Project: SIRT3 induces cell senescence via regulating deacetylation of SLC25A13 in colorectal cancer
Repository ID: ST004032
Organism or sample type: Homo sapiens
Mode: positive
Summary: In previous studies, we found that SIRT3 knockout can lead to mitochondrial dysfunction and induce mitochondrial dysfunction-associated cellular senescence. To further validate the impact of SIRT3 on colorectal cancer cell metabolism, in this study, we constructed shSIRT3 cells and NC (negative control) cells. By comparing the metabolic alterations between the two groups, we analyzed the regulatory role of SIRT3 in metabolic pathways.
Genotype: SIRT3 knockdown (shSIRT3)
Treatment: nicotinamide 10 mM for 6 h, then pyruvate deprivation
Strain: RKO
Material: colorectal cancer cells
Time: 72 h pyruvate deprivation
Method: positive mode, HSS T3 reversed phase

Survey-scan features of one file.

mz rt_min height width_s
122.060 8.70 5.0e5 127
349.105 8.71 9.4e5 5
210.075 8.71 5.6e5 5
260.184 8.71 3.6e5 4
780.968 8.71 3.3e5 11
169.977 8.73 3.6e6 125
377.099 8.73 1.5e6 4
113.096 8.73 5.0e5 6
608.301 8.73 4.4e5 4
97.991 8.73 4.1e5 106
399.081 8.73 4.1e5 4
185.106 8.74 9.6e5 5
705.051 8.74 8.6e5 5
317.205 8.74 4.3e5 8
439.099 8.76 8.2e5 47
137.026 8.76 5.4e5 4
420.541 8.76 5.3e5 33
281.113 8.76 3.2e5 6
171.992 8.78 2.8e6 106
453.341 8.78 1.9e6 5
170.117 8.78 1.0e6 5
188.127 8.78 8.2e5 5
314.085 8.78 5.5e5 5
142.122 8.78 5.3e5 5
303.172 8.78 5.2e5 5
126.091 8.78 4.4e5 8
167.033 8.79 2.4e6 8
348.069 8.79 9.6e5 54
206.047 8.79 8.7e5 5
227.174 8.79 5.0e5 5
86.006 8.79 3.5e5 6
105.033 8.79 3.3e5 9
845.859 8.79 3.3e5 17
172.005 8.81 5.6e5 4
186.148 8.81 5.5e5 5
190.049 8.81 3.7e5 9
786.159 8.81 3.7e5 34
199.987 8.82 3.1e6 119
242.065 8.82 9.7e5 7
224.073 8.82 6.6e5 5
228.085 8.82 5.1e5 5
857.165 8.82 3.5e5 23
160.042 8.84 6.2e5 6
642.186 8.84 5.7e5 6
483.152 8.84 3.6e5 7
705.386 8.84 3.5e5 14
156.065 8.86 1.4e6 6
420.039 8.86 1.2e6 41
259.073 8.86 6.2e5 5
322.595 8.86 4.5e5 5
219.018 8.86 3.6e5 115
248.057 8.87 4.8e6 5
263.083 8.87 1.5e6 5
270.039 8.87 8.0e5 5
241.202 8.87 6.5e5 4
272.130 8.87 6.5e5 5
202.052 8.87 5.2e5 5
278.141 8.87 3.6e5 5
319.094 8.89 9.2e5 5
110.522 8.89 5.3e5 14
291.115 8.89 5.2e5 4
659.512 8.89 3.7e5 13
341.076 8.89 3.2e5 6
220.063 8.91 7.1e5 5
351.189 8.91 5.7e5 6
128.107 8.91 4.9e5 26
278.101 8.91 3.6e5 4
227.982 8.92 4.3e5 118
110.522 8.94 4.9e5 5
261.035 8.96 1.1e6 5
116.107 8.96 7.6e5 7
284.055 8.96 7.2e5 4
120.055 8.99 4.8e5 5
281.113 8.99 3.5e5 7
436.209 8.99 3.1e5 5
91.054 9.00 1.3e6 8
174.112 9.00 1.2e6 6
659.975 9.00 5.0e5 4
320.170 9.00 4.9e5 4
202.106 9.00 3.9e5 7
449.150 9.02 4.4e6 5
233.076 9.02 2.0e6 5
465.145 9.02 4.2e5 4
472.172 9.04 1.0e6 4
204.122 9.05 5.8e5 8
110.522 9.05 5.8e5 5
515.167 9.05 3.6e5 7
167.012 9.05 3.4e5 113
182.117 9.07 1.9e6 5
204.104 9.07 1.2e6 5
200.127 9.07 1.0e6 6
262.073 9.07 6.4e5 4
277.067 9.08 1.2e6 5
186.112 9.08 9.8e5 6
174.184 9.08 9.0e5 4
287.214 9.10 5.0e6 4
143.117 9.10 4.3e6 5
317.188 9.10 1.9e6 5
396.157 9.10 3.5e5 4
130.159 9.10 3.2e5 4
